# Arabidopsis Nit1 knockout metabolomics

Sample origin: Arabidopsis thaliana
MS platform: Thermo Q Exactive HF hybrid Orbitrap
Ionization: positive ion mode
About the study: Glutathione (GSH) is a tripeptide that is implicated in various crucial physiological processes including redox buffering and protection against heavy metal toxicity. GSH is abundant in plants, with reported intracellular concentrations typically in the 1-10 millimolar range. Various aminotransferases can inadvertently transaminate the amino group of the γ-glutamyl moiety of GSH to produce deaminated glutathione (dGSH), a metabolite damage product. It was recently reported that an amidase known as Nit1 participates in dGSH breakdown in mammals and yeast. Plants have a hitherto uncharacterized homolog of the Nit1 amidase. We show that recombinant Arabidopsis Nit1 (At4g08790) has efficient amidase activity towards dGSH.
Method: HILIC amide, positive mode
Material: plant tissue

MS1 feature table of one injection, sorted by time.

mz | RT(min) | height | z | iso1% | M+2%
207.0466 | 6.00 | 7.6e5 | - | - | -
449.0690 | 6.00 | 3.6e6 | 1 | 18 | 8
483.1221 | 6.00 | 3.3e6 | 1 | 24 | 8
351.1017 | 6.00 | 2.5e6 | - | - | -
189.0484 | 6.00 | 2.2e6 | - | - | -
498.1701 | 6.00 | 2.1e6 | 1 | 30 | -
118.0653 | 6.00 | 2.1e6 | - | - | -
485.1661 | 6.00 | 1.7e6 | - | - | -
174.0375 | 6.00 | 1.3e6 | - | - | -
92.2759 | 6.00 | 9.5e5 | - | - | -
321.1446 | 6.00 | 9.2e5 | 1 | 13 | -
173.0297 | 6.00 | 7.9e5 | - | - | -
304.0426 | 6.00 | 7.7e5 | - | - | -
162.0374 | 6.00 | 7.1e5 | - | - | -
336.0905 | 6.00 | 7.0e5 | - | - | -
571.3598 | 6.00 | 6.6e5 | - | - | -
92.2778 | 6.00 | 6.6e5 | - | - | -
335.0829 | 6.00 | 6.3e5 | - | - | -
480.1595 | 6.00 | 6.0e5 | - | - | -
149.0295 | 6.00 | 5.9e5 | - | - | -
388.1815 | 6.01 | 9.9e5 | 1 | 14 | -
90.0915 | 6.03 | 1.5e6 | - | - | -
336.1170 | 6.03 | 6.5e5 | - | - | -
310.0782 | 6.03 | 1.4e6 | - | - | -
353.1172 | 6.03 | 1.0e6 | - | - | -
442.2554 | 6.04 | 1.4e6 | 1 | 28 | -
148.0251 | 6.04 | 7.2e5 | - | - | -
391.0940 | 6.04 | 6.6e5 | 1 | 40 | -
279.1344 | 6.05 | 2.9e6 | 1 | 16 | -
141.0870 | 6.05 | 1.7e6 | - | - | -
139.0839 | 6.05 | 8.0e5 | - | - | -
214.0777 | 6.05 | 7.7e5 | - | - | -
117.1025 | 6.05 | 5.6e5 | - | - | -
88.0759 | 6.06 | 4.0e6 | - | - | -
334.1402 | 6.06 | 8.4e5 | 1 | 20 | -
237.1125 | 6.06 | 5.0e6 | 1 | 13 | -
163.1331 | 6.06 | 2.1e6 | - | - | -
502.1928 | 6.06 | 1.8e6 | 1 | 22 | -
407.0680 | 6.06 | 1.2e6 | 1 | 24 | 8
340.1608 | 6.06 | 9.3e5 | - | - | -
